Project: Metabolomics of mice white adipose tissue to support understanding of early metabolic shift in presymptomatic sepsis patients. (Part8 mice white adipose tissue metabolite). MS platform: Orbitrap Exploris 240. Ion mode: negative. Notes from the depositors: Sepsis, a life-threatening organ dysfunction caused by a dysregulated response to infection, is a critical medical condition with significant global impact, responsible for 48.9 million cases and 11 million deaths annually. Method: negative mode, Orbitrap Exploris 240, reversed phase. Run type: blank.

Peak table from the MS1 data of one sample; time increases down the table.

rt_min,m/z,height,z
8.57,339.838,2.5e4,-
8.59,433.128,6.7e4,-
8.59,382.131,6.5e4,-
8.59,260.917,6.3e4,-
8.59,747.692,5.7e4,-
8.59,294.880,5.2e4,-
8.59,604.793,5.0e4,-
8.59,161.894,5.0e4,-
8.59,443.084,4.9e4,-
8.59,511.071,4.8e4,-
8.59,410.812,4.5e4,-
8.59,524.775,4.5e4,-
8.59,579.058,4.2e4,-
8.59,756.740,4.1e4,-
8.59,309.857,3.9e4,-
8.59,647.046,3.9e4,-
8.59,214.926,3.8e4,-
8.59,218.952,3.7e4,-
8.59,406.862,3.4e4,-
8.59,602.765,2.9e4,-
8.59,261.900,2.6e4,-
8.60,219.951,8.8e4,-
8.60,309.153,4.7e4,-
8.60,163.978,4.2e4,-
8.60,171.886,3.8e4,-
8.60,149.004,3.6e4,-
8.60,764.694,3.1e4,-
8.60,179.903,3.0e4,-
8.60,333.865,2.8e4,-
8.61,324.881,5.3e4,-
8.61,237.931,4.7e4,-
8.61,357.922,3.3e4,-
8.61,860.678,3.0e4,-
8.61,481.793,3.0e4,-
8.61,518.831,2.7e4,-
8.61,89.941,2.6e4,-
8.61,324.846,2.4e4,-
8.62,233.155,6.7e4,-
8.62,171.879,4.5e4,-
8.62,488.778,3.5e4,-
8.62,134.988,3.1e4,-
8.62,152.978,2.8e4,-
8.62,157.863,2.5e4,-
8.63,390.873,3.5e4,-
8.63,299.825,3.2e4,-
8.63,173.876,3.2e4,-
8.63,407.879,3.1e4,-
8.64,573.789,3.9e4,-
8.64,598.780,3.4e4,-
8.64,223.951,2.9e4,-
8.65,209.923,7.6e4,-
8.65,102.934,7.0e4,-
8.65,231.871,4.6e4,-
8.65,256.868,3.9e4,-
8.65,124.891,3.6e4,-
8.65,83.931,3.0e4,-
8.66,411.881,6.9e4,-
8.66,162.893,5.4e4,-
8.66,182.902,3.5e4,-
8.66,184.890,3.2e4,-
8.66,187.873,3.0e4,-
8.66,477.778,2.8e4,-
8.66,306.908,2.7e4,-
8.67,402.867,4.8e4,-
8.67,446.906,4.6e4,-
8.67,147.947,3.0e4,-
8.67,790.696,3.0e4,-
8.67,146.884,2.7e4,-
8.67,147.935,2.5e4,-
8.68,183.856,5.9e4,-
8.68,295.882,5.1e4,-
8.68,241.914,3.9e4,-
8.68,330.827,3.1e4,-
8.68,312.837,2.9e4,-
8.68,141.936,2.9e4,-
8.68,130.940,2.6e4,-
8.68,507.876,2.6e4,-
8.70,310.931,9.4e4,-
8.70,448.132,8.4e4,-
8.70,458.161,8.3e4,-
8.70,619.767,5.3e4,-
8.70,617.768,4.5e4,-
8.70,452.923,3.2e4,-
8.70,216.870,3.1e4,-
8.70,263.866,3.1e4,-
8.71,592.837,6.5e4,-
8.71,294.954,5.0e4,-
8.71,519.778,3.5e4,-
8.71,744.785,3.3e4,-
8.71,202.929,3.0e4,-
8.72,230.843,8.8e4,-
8.72,541.824,4.0e4,-
8.72,672.780,3.9e4,-
8.72,394.818,3.8e4,-
8.72,576.862,3.8e4,-
8.72,288.936,3.5e4,-
8.72,678.797,3.4e4,-
8.72,480.811,3.3e4,-
8.72,414.851,3.2e4,-
8.72,621.766,3.2e4,-
